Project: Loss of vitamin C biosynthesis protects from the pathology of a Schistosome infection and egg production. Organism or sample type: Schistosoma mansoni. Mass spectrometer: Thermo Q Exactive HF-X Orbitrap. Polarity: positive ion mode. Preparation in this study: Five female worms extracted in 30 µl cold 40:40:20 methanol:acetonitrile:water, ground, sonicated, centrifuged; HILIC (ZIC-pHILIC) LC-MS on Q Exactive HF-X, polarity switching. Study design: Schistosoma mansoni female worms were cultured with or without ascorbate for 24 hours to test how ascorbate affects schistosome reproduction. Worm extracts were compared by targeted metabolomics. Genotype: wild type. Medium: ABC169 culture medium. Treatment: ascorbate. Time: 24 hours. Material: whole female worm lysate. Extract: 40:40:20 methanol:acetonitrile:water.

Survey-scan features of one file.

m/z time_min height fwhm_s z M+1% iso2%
244.190 6.30 7.4e5 9 - - -
325.246 6.30 3.6e5 26 - - -
240.103 6.30 3.5e5 25 - - -
345.214 6.30 3.0e5 7 - - -
77.811 6.30 2.8e5 20 - - -
202.180 6.30 2.7e5 11 - - -
283.069 6.32 1.3e6 28 - - -
279.058 6.32 7.6e5 10 - - -
114.055 6.32 4.7e5 16 - - -
70.067 6.32 3.7e5 8 - - -
239.176 6.34 9.2e5 15 - - -
239.039 6.34 8.9e5 14 - - -
98.096 6.34 7.1e5 17 - - -
344.211 6.34 6.5e5 18 - - -
296.211 6.34 4.8e5 14 - - -
116.024 6.34 4.2e5 5 - - -
130.169 6.34 3.7e5 8 - - -
125.071 6.34 3.2e5 7 - - -
84.064 6.34 2.6e5 14 - - -
356.183 6.34 2.2e5 6 - - -
241.154 6.36 1.1e6 12 - - -
260.196 6.36 1.1e6 16 - - -
184.169 6.36 1.1e6 7 - - -
186.123 6.36 3.9e5 9 - - -
282.119 6.38 1.2e6 10 - - -
185.164 6.38 6.7e5 8 - - -
239.174 6.40 1.1e6 15 - - -
239.117 6.40 6.2e5 9 - - -
454.300 6.40 5.5e5 10 - - -
239.083 6.40 4.1e5 13 - - -
797.220 6.40 3.7e5 11 - - -
239.080 6.40 3.2e5 23 - - -
402.179 6.40 3.2e5 8 - - -
223.063 6.40 2.2e5 14 - - -
138.055 6.40 1.8e5 13 - - -
521.166 6.42 9.8e5 18 1 17 -
759.265 6.42 7.9e5 10 1 40 -
781.247 6.42 5.0e5 9 - - -
240.105 6.42 4.4e5 6 - - -
429.087 6.42 3.7e5 26 - - -
498.294 6.42 3.6e5 10 - - -
360.179 6.42 3.4e5 9 - - -
775.240 6.42 3.4e5 7 - - -
102.091 6.42 3.4e5 51 - - -
710.273 6.42 3.1e5 10 - - -
126.055 6.42 2.9e5 9 - - -
753.252 6.42 2.8e5 6 - - -
109.076 6.42 1.8e5 11 - - -
515.159 6.44 1.8e6 10 1 30 18
737.284 6.44 1.2e6 9 1 44 -
102.128 6.44 4.3e5 7 - - -
194.128 6.44 4.1e5 5 - - -
450.192 6.44 3.0e5 7 - - -
537.141 6.46 5.5e5 9 - - -
128.070 6.46 5.4e5 28 - - -
123.116 6.46 4.7e5 10 - - -
472.174 6.46 3.3e5 13 - - -
229.154 6.46 2.9e5 17 - - -
318.078 6.46 2.6e5 11 - - -
420.178 6.46 2.1e5 10 - - -
144.065 6.46 1.6e5 9 - - -
819.203 6.46 1.2e5 6 - - -
302.113 6.48 8.5e5 13 - - -
162.129 6.48 6.3e5 6 - - -
306.158 6.48 5.4e5 9 - - -
543.149 6.48 5.0e5 19 - - -
559.123 6.48 5.0e5 10 - - -
119.119 6.48 3.5e5 6 - - -
204.086 6.48 2.9e5 9 - - -
146.081 6.48 1.8e5 10 - - -
150.112 6.48 1.7e5 7 - - -
90.091 6.49 1.7e6 9 - - -
299.042 6.49 1.2e6 30 - - -
171.149 6.49 1.0e6 81 - - -
113.107 6.49 7.3e5 8 - - -
100.075 6.49 4.2e5 6 - - -
356.220 6.49 3.9e5 6 - - -
294.180 6.49 3.3e5 10 - - -
213.123 6.49 3.1e5 8 - - -
117.785 6.49 2.3e5 5 - - -
521.155 6.49 2.2e5 10 - - -
313.142 6.49 1.8e5 22 - - -
161.133 6.49 1.4e5 6 - - -
115.123 6.51 6.2e5 5 - - -
317.217 6.51 2.4e5 5 - - -
202.179 6.51 1.3e5 15 - - -
250.050 6.53 1.6e6 7 - - -
309.137 6.53 8.5e5 6 1 10 -
104.992 6.53 7.1e5 6 - - -
188.073 6.53 6.8e5 6 - - -
111.091 6.53 4.4e5 7 - - -
322.186 6.53 4.1e5 7 - - -
170.063 6.53 2.8e5 7 - - -
302.101 6.53 2.2e5 11 - - -
246.206 6.53 1.8e5 8 - - -
148.096 6.53 1.6e5 14 - - -
203.139 6.53 1.5e5 10 - - -
143.081 6.53 7.9e4 19 - - -
276.248 6.55 2.2e5 3 - - -
94.045 6.55 1.9e5 16 - - -
